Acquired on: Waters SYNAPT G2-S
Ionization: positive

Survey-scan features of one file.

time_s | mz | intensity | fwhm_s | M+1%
18 | 160.965 | 1.2e2 | 16 | -
37 | 241.127 | 2.2e3 | 20 | -
42 | 142.947 | 1.7e3 | 20 | -
46 | 332.093 | 1.9e3 | 12 | -
46 | 101.059 | 1.8e3 | 28 | -
46 | 123.055 | 1.8e3 | 24 | -
46 | 169.060 | 1.6e3 | 17 | -
46 | 111.055 | 1.3e3 | 17 | -
46 | 219.046 | 1.1e3 | 20 | -
46 | 146.026 | 9.7e2 | 17 | -
46 | 215.052 | 7.4e2 | 20 | -
51 | 124.075 | 1.9e3 | 25 | -
51 | 152.032 | 1.9e3 | 13 | -
51 | 145.049 | 1.8e3 | 20 | -
51 | 154.061 | 1.7e3 | 13 | -
51 | 221.063 | 1.6e3 | 17 | -
51 | 112.039 | 1.5e3 | 20 | -
51 | 142.938 | 1.5e3 | 13 | -
51 | 126.029 | 1.3e3 | 17 | -
54 | 142.085 | 2.3e3 | 24 | -
54 | 149.020 | 1.7e3 | 15 | -
54 | 185.102 | 1.6e3 | 23 | -
54 | 230.979 | 1.6e3 | 15 | -
54 | 158.092 | 1.3e3 | 17 | -
54 | 226.068 | 1.2e3 | 20 | -
54 | 241.080 | 1.1e3 | 12 | -
54 | 302.083 | 1.1e3 | 17 | -
54 | 223.936 | 1.0e3 | 15 | -
54 | 224.051 | 1.0e3 | 20 | -
54 | 173.959 | 9.4e2 | 20 | -
54 | 261.987 | 7.0e2 | 15 | -
54 | 200.127 | 6.0e2 | 36 | -
54 | 155.949 | 5.9e2 | 15 | -
54 | 276.179 | 5.5e2 | 23 | -
59 | 130.049 | 1.9e3 | 28 | -
59 | 124.050 | 1.6e3 | 15 | -
59 | 245.148 | 1.6e3 | 20 | -
59 | 261.092 | 1.5e3 | 23 | -
59 | 231.144 | 1.4e3 | 15 | -
59 | 235.078 | 1.1e3 | 23 | -
59 | 361.005 | 8.9e2 | 20 | -
59 | 299.930 | 7.9e2 | 20 | -
59 | 287.098 | 6.5e2 | 36 | -
59 | 148.060 | 6.0e2 | 36 | -
59 | 220.059 | 5.9e2 | 40 | -
62 | 306.000 | 2.2e3 | 12 | -
62 | 119.048 | 2.2e3 | 25 | -
62 | 197.005 | 2.0e3 | 16 | -
62 | 230.101 | 2.0e3 | 16 | -
62 | 124.990 | 1.8e3 | 23 | -
62 | 269.109 | 1.6e3 | 16 | -
62 | 303.069 | 1.6e3 | 23 | -
62 | 184.096 | 1.3e3 | 20 | -
62 | 240.084 | 1.2e3 | 28 | -
62 | 122.025 | 1.2e3 | 20 | -
62 | 224.065 | 1.1e3 | 16 | -
62 | 172.096 | 1.0e3 | 15 | -
62 | 168.980 | 9.5e2 | 16 | -
62 | 213.122 | 9.4e2 | 20 | -
62 | 227.138 | 9.1e2 | 15 | -
62 | 288.086 | 7.4e2 | 15 | -
62 | 195.086 | 4.4e2 | 35 | -
66 | 357.101 | 2.1e3 | 25 | 27
66 | 379.083 | 2.0e3 | 25 | -
66 | 204.062 | 2.0e3 | 15 | -
66 | 199.020 | 1.9e3 | 28 | -
66 | 181.096 | 1.9e3 | 25 | -
66 | 116.070 | 1.6e3 | 32 | -
66 | 194.080 | 1.5e3 | 20 | -
66 | 143.033 | 1.4e3 | 28 | -
66 | 245.062 | 1.4e3 | 15 | -
66 | 163.086 | 1.1e3 | 15 | -
66 | 150.970 | 5.9e2 | 20 | -
71 | 169.096 | 1.7e3 | 13 | -
71 | 198.073 | 1.6e3 | 16 | -
71 | 253.114 | 1.5e3 | 16 | -
71 | 267.075 | 1.3e3 | 16 | -
71 | 293.052 | 1.3e3 | 13 | -
71 | 289.087 | 9.7e2 | 36 | -
71 | 169.047 | 9.3e2 | 16 | -
71 | 249.053 | 6.2e2 | 28 | -
71 | 339.090 | 5.6e2 | 23 | -
71 | 406.092 | 4.4e2 | 23 | -
71 | 193.929 | 4.1e2 | 35 | -
71 | 122.059 | 4.0e2 | 25 | -
71 | 166.958 | 4.0e2 | 28 | -
71 | 170.996 | 3.9e2 | 15 | -
71 | 242.101 | 3.5e2 | 28 | -
71 | 395.081 | 3.1e2 | 25 | -
74 | 129.054 | 2.1e3 | 12 | -
74 | 341.046 | 1.8e3 | 28 | -
74 | 164.106 | 1.4e3 | 16 | -
74 | 149.070 | 7.8e2 | 20 | -
74 | 182.996 | 6.6e2 | 36 | -
74 | 320.136 | 6.1e2 | 36 | -
74 | 300.047 | 4.3e2 | 28 | -
74 | 165.015 | 4.1e2 | 16 | -
74 | 125.985 | 3.9e2 | 35 | -
74 | 100.956 | 3.7e2 | 36 | -
79 | 180.982 | 1.7e3 | 25 | -
79 | 151.060 | 1.1e3 | 16 | -
79 | 171.062 | 1.1e3 | 36 | -
79 | 185.091 | 9.6e2 | 16 | -
79 | 243.039 | 8.1e2 | 33 | -
79 | 144.991 | 5.8e2 | 40 | -
79 | 164.928 | 5.2e2 | 20 | -
79 | 365.107 | 4.0e2 | 28 | -
79 | 179.916 | 3.7e2 | 23 | -
79 | 223.080 | 3.0e2 | 20 | -
82 | 103.054 | 2.1e3 | 20 | -
82 | 199.057 | 1.8e3 | 16 | -
82 | 146.059 | 1.4e3 | 23 | -
82 | 166.121 | 1.3e3 | 25 | -
82 | 167.030 | 1.3e3 | 28 | -
82 | 365.042 | 1.3e3 | 13 | -
82 | 217.015 | 1.1e3 | 20 | -
82 | 413.262 | 9.3e2 | 43 | 35
82 | 301.076 | 4.7e2 | 25 | -
82 | 309.080 | 4.5e2 | 31 | -
82 | 115.038 | 3.9e2 | 20 | -
87 | 110.060 | 1.9e3 | 25 | -
87 | 112.075 | 1.6e3 | 12 | -
87 | 268.908 | 1.6e3 | 28 | -
87 | 132.044 | 1.5e3 | 15 | -
87 | 205.052 | 1.3e3 | 25 | -
87 | 429.094 | 1.3e3 | 28 | -
87 | 186.054 | 1.1e3 | 12 | -
87 | 245.891 | 7.9e2 | 25 | -
87 | 218.928 | 6.5e2 | 28 | -
87 | 177.956 | 4.7e2 | 40 | -
87 | 141.958 | 3.8e2 | 28 | -
90 | 279.092 | 1.9e3 | 28 | -
90 | 190.932 | 1.4e3 | 36 | -
90 | 229.067 | 9.2e2 | 25 | -
90 | 191.939 | 9.1e2 | 40 | -
90 | 136.047 | 7.9e2 | 23 | -
90 | 164.985 | 7.8e2 | 43 | -
90 | 112.955 | 7.8e2 | 43 | -
90 | 151.921 | 7.4e2 | 28 | -
90 | 208.942 | 7.4e2 | 28 | -
90 | 192.947 | 5.6e2 | 33 | -
90 | 126.971 | 5.6e2 | 51 | -
90 | 209.927 | 5.4e2 | 20 | -
94 | 195.910 | 1.8e3 | 36 | -
94 | 187.057 | 1.4e3 | 12 | -
94 | 252.107 | 1.2e3 | 15 | -
94 | 155.081 | 1.2e3 | 15 | -
94 | 215.102 | 8.2e2 | 33 | -
94 | 130.966 | 6.4e2 | 32 | -
99 | 264.974 | 1.9e3 | 15 | -
99 | 265.048 | 1.0e3 | 12 | -
99 | 110.975 | 6.0e2 | 43 | -
102 | 240.083 | 2.2e3 | 22 | -
102 | 259.076 | 2.1e3 | 13 | -
102 | 137.987 | 1.4e3 | 41 | -
102 | 270.093 | 1.1e3 | 24 | -
107 | 213.072 | 2.3e3 | 20 | -
107 | 165.065 | 2.2e3 | 12 | -
107 | 100.075 | 2.1e3 | 12 | -
107 | 135.043 | 2.1e3 | 20 | -
107 | 356.133 | 1.5e3 | 29 | -
110 | 286.070 | 2.2e3 | 20 | -
110 | 222.111 | 2.1e3 | 37 | -
110 | 204.100 | 1.9e3 | 29 | -
110 | 292.115 | 1.3e3 | 37 | -
115 | 264.084 | 2.3e3 | 20 | -
115 | 150.054 | 1.8e3 | 17 | -
115 | 250.106 | 1.6e3 | 29 | -
115 | 169.049 | 1.4e3 | 17 | -
115 | 168.101 | 9.7e2 | 29 | -
119 | 396.128 | 2.3e3 | 33 | -
119 | 227.137 | 2.1e3 | 21 | -
119 | 181.047 | 2.1e3 | 32 | -
119 | 297.092 | 1.9e3 | 21 | -
119 | 351.103 | 1.8e3 | 41 | -
119 | 252.121 | 1.7e3 | 42 | -
119 | 339.066 | 1.4e3 | 29 | -
123 | 439.117 | 2.3e3 | 29 | -
123 | 437.101 | 2.2e3 | 29 | -
123 | 382.110 | 2.0e3 | 37 | -
123 | 383.093 | 1.9e3 | 42 | -
123 | 215.087 | 1.5e3 | 32 | -
123 | 266.101 | 1.4e3 | 25 | -
123 | 420.126 | 1.4e3 | 33 | -
123 | 413.101 | 1.3e3 | 24 | -
123 | 273.074 | 1.3e3 | 29 | -
127 | 271.096 | 1.9e3 | 42 | -
127 | 443.185 | 1.7e3 | 41 | -
131 | 149.095 | 2.2e3 | 58 | -
131 | 249.072 | 2.2e3 | 37 | -
131 | 263.123 | 2.1e3 | 33 | -
131 | 135.080 | 2.1e3 | 54 | -
131 | 549.116 | 1.9e3 | 33 | -
131 | 441.133 | 1.7e3 | 37 | -
131 | 217.031 | 1.7e3 | 24 | -
131 | 233.077 | 1.7e3 | 34 | -
131 | 167.106 | 1.4e3 | 25 | -
139 | 337.088 | 2.2e3 | 37 | -
139 | 353.155 | 2.0e3 | 32 | -
139 | 137.095 | 1.7e3 | 25 | -
139 | 449.102 | 1.6e3 | 33 | -
139 | 141.068 | 1.6e3 | 17 | -
139 | 305.097 | 1.4e3 | 34 | -
139 | 234.075 | 1.2e3 | 24 | -
139 | 179.106 | 1.0e3 | 46 | -
139 | 453.135 | 9.1e2 | 37 | -
144 | 343.135 | 1.5e3 | 41 | -
144 | 283.150 | 1.3e3 | 34 | -
144 | 268.118 | 9.8e2 | 45 | -
148 | 318.225 | 1.6e3 | 20 | -
148 | 369.114 | 1.6e3 | 41 | -
148 | 291.119 | 1.2e3 | 24 | -
151 | 405.111 | 2.0e3 | 20 | -
151 | 449.195 | 1.9e3 | 20 | -
151 | 463.116 | 1.8e3 | 61 | -
151 | 107.085 | 1.5e3 | 54 | -
151 | 261.070 | 1.4e3 | 20 | -
151 | 153.054 | 1.3e3 | 25 | -
151 | 174.053 | 1.2e3 | 41 | -
151 | 231.100 | 1.1e3 | 45 | -
151 | 453.168 | 9.2e2 | 57 | -
151 | 195.100 | 8.9e2 | 61 | -
151 | 471.177 | 8.7e2 | 24 | -
156 | 275.088 | 2.0e3 | 42 | -
156 | 373.143 | 1.5e3 | 53 | -
156 | 219.136 | 6.1e2 | 53 | -
160 | 453.205 | 2.2e3 | 69 | -
160 | 207.136 | 1.8e3 | 20 | -
160 | 201.954 | 1.4e3 | 22 | -
160 | 435.124 | 1.3e3 | 29 | -
160 | 126.970 | 1.1e3 | 102 | -
160 | 447.121 | 1.1e3 | 57 | -
160 | 121.101 | 1.0e3 | 37 | -
160 | 161.132 | 8.1e2 | 32 | -
160 | 189.126 | 7.4e2 | 44 | -
165 | 264.120 | 1.6e3 | 44 | -
165 | 396.165 | 1.4e3 | 24 | -
165 | 281.134 | 9.0e2 | 49 | -
168 | 419.091 | 1.8e3 | 20 | -
168 | 239.123 | 1.8e3 | 15 | -
168 | 315.120 | 1.6e3 | 20 | -
168 | 163.111 | 7.6e2 | 49 | -
173 | 413.262 | 2.3e3 | 151 | -
173 | 421.106 | 1.5e3 | 73 | -
173 | 455.184 | 8.9e2 | 102 | -
177 | 235.093 | 1.4e3 | 61 | -
177 | 175.074 | 8.0e2 | 42 | -
177 | 182.056 | 8.0e2 | 44 | -
177 | 143.084 | 5.2e2 | 28 | -
180 | 123.080 | 2.3e3 | 28 | -
180 | 201.124 | 1.7e3 | 40 | -
180 | 467.148 | 1.2e3 | 20 | -
180 | 253.140 | 8.7e2 | 37 | -
180 | 301.074 | 5.9e2 | 32 | -
185 | 259.061 | 2.3e3 | 13 | -
185 | 147.116 | 8.3e2 | 52 | -
185 | 357.185 | 6.9e2 | 37 | -
185 | 428.160 | 4.8e2 | 17 | -
188 | 221.115 | 9.4e2 | 32 | -
188 | 343.130 | 9.1e2 | 40 | -
188 | 371.129 | 7.7e2 | 25 | -
193 | 206.080 | 2.2e3 | 28 | -
193 | 253.103 | 2.1e3 | 32 | -
193 | 514.164 | 1.0e3 | 25 | -
193 | 207.112 | 5.3e2 | 37 | -
193 | 309.935 | 3.4e2 | 17 | -
197 | 273.165 | 2.3e3 | 17 | -
197 | 229.139 | 1.7e3 | 25 | -
201 | 371.164 | 1.5e3 | 24 | -
201 | 288.123 | 1.4e3 | 33 | -
201 | 203.068 | 1.3e3 | 53 | -
201 | 161.058 | 1.2e3 | 33 | -
201 | 218.927 | 8.6e2 | 77 | -
201 | 269.908 | 6.4e2 | 15 | -
205 | 140.067 | 2.1e3 | 259 | -
205 | 509.158 | 1.9e3 | 17 | -
205 | 368.137 | 9.8e2 | 32 | -
205 | 277.141 | 5.3e2 | 24 | -
213 | 401.138 | 1.7e3 | 20 | -
213 | 170.995 | 8.6e2 | 65 | -
213 | 267.155 | 8.5e2 | 33 | -
213 | 333.128 | 7.0e2 | 28 | -
213 | 231.098 | 6.9e2 | 37 | -
213 | 165.054 | 6.5e2 | 37 | -
213 | 158.960 | 5.9e2 | 62 | -
217 | 349.071 | 2.2e3 | 12 | -
217 | 376.021 | 2.1e3 | 17 | -
217 | 187.050 | 2.0e3 | 12 | -
217 | 145.064 | 2.0e3 | 17 | -
217 | 284.132 | 2.0e3 | 13 | -
217 | 173.078 | 2.0e3 | 17 | -
217 | 157.100 | 1.9e3 | 21 | -
217 | 215.105 | 1.6e3 | 12 | -
217 | 169.100 | 1.3e3 | 25 | -
217 | 232.995 | 1.3e3 | 69 | -
217 | 167.973 | 1.2e3 | 29 | -
217 | 333.098 | 1.1e3 | 25 | -
217 | 126.947 | 9.8e2 | 21 | -
217 | 507.235 | 9.7e2 | 17 | -
217 | 110.975 | 9.5e2 | 74 | -
217 | 321.061 | 7.3e2 | 32 | -
222 | 229.083 | 2.3e3 | 20 | -
222 | 471.215 | 1.2e3 | 29 | -
222 | 167.106 | 5.6e2 | 32 | -
225 | 269.135 | 2.3e3 | 32 | -
225 | 263.088 | 2.3e3 | 17 | -
225 | 407.131 | 2.2e3 | 32 | 27
225 | 179.053 | 2.2e3 | 20 | -
225 | 243.068 | 2.0e3 | 24 | -
225 | 277.051 | 1.6e3 | 20 | -
225 | 217.084 | 1.4e3 | 85 | -
225 | 459.097 | 1.2e3 | 33 | -
225 | 455.081 | 9.8e2 | 25 | -
225 | 174.012 | 9.1e2 | 25 | -
225 | 336.063 | 7.3e2 | 29 | -
230 | 251.124 | 2.2e3 | 40 | -
230 | 159.028 | 2.0e3 | 42 | -
230 | 249.109 | 1.8e3 | 57 | -
230 | 152.986 | 1.4e3 | 15 | -
230 | 196.975 | 1.1e3 | 36 | -
230 | 174.042 | 9.4e2 | 37 | -
230 | 214.985 | 9.0e2 | 64 | -
230 | 349.092 | 8.7e2 | 42 | -
233 | 318.052 | 8.3e2 | 37 | -
233 | 414.266 | 6.5e2 | 105 | -
242 | 168.042 | 2.2e3 | 25 | -
242 | 473.195 | 2.2e3 | 20 | -
242 | 145.040 | 2.1e3 | 25 | -
242 | 201.090 | 1.8e3 | 29 | -
242 | 257.047 | 1.7e3 | 20 | -
242 | 182.040 | 1.6e3 | 25 | -
242 | 479.085 | 1.5e3 | 32 | -
242 | 315.120 | 1.5e3 | 25 | -
242 | 212.050 | 1.4e3 | 50 | -
242 | 185.034 | 1.4e3 | 25 | -
242 | 330.052 | 1.4e3 | 29 | -
242 | 471.054 | 1.3e3 | 29 | -
242 | 526.082 | 1.2e3 | 29 | -
242 | 194.039 | 1.1e3 | 40 | -
242 | 153.068 | 8.8e2 | 70 | -
242 | 333.038 | 7.0e2 | 24 | -
242 | 523.247 | 6.7e2 | 15 | -
242 | 239.088 | 3.6e2 | 65 | -
245 | 413.139 | 1.8e3 | 32 | -
245 | 245.024 | 1.6e3 | 29 | -
245 | 439.097 | 8.8e2 | 25 | -
245 | 133.040 | 4.1e2 | 25 | -
250 | 263.066 | 2.3e3 | 25 | -
250 | 143.085 | 2.3e3 | 17 | -
250 | 133.100 | 1.8e3 | 20 | -
250 | 409.180 | 1.7e3 | 45 | -
250 | 239.106 | 1.5e3 | 24 | -
250 | 147.116 | 1.4e3 | 37 | -
250 | 435.093 | 1.4e3 | 20 | -
250 | 171.079 | 1.4e3 | 40 | -
250 | 189.126 | 9.5e2 | 20 | -
250 | 207.137 | 9.0e2 | 33 | -
250 | 132.080 | 8.7e2 | 29 | -
250 | 209.083 | 7.3e2 | 33 | -
250 | 151.111 | 7.1e2 | 33 | -
250 | 187.126 | 4.8e2 | 65 | -
254 | 195.137 | 2.3e3 | 12 | -
254 | 155.085 | 2.3e3 | 17 | -
254 | 469.201 | 1.5e3 | 21 | -
254 | 138.032 | 1.4e3 | 37 | -
254 | 147.038 | 1.2e3 | 49 | -
254 | 473.173 | 1.0e3 | 24 | -
254 | 113.023 | 1.0e3 | 74 | -
254 | 488.034 | 4.3e2 | 25 | -
258 | 453.204 | 1.3e3 | 40 | -
262 | 405.081 | 1.0e3 | 33 | -
262 | 203.068 | 8.5e2 | 12 | -
265 | 387.159 | 1.2e3 | 37 | -
265 | 191.141 | 9.6e2 | 16 | -
265 | 150.914 | 5.4e2 | 71 | -
265 | 282.219 | 3.5e2 | 60 | -
265 | 193.131 | 3.1e2 | 35 | -
270 | 235.131 | 1.2e3 | 25 | -
270 | 247.094 | 1.0e3 | 20 | -
270 | 236.937 | 9.7e2 | 133 | -
270 | 159.956 | 7.5e2 | 182 | -
270 | 188.937 | 4.4e2 | 68 | -
274 | 245.893 | 1.9e3 | 105 | -
274 | 419.127 | 1.8e3 | 16 | -
274 | 411.159 | 1.7e3 | 40 | -
274 | 405.113 | 1.2e3 | 25 | -
274 | 102.012 | 1.0e3 | 178 | -
274 | 192.947 | 1.0e3 | 116 | -
274 | 103.955 | 3.4e2 | 76 | -
278 | 229.140 | 1.4e3 | 16 | -
278 | 181.931 | 9.7e2 | 121 | -
278 | 209.938 | 9.2e2 | 93 | -
278 | 138.963 | 8.2e2 | 146 | -
282 | 165.090 | 1.9e3 | 36 | -
282 | 167.916 | 1.5e3 | 116 | -
282 | 136.930 | 1.2e3 | 121 | -
282 | 309.935 | 7.9e2 | 76 | -
282 | 357.840 | 4.1e2 | 64 | -
282 | 222.958 | 3.8e2 | 51 | -
282 | 453.169 | 3.6e2 | 28 | -
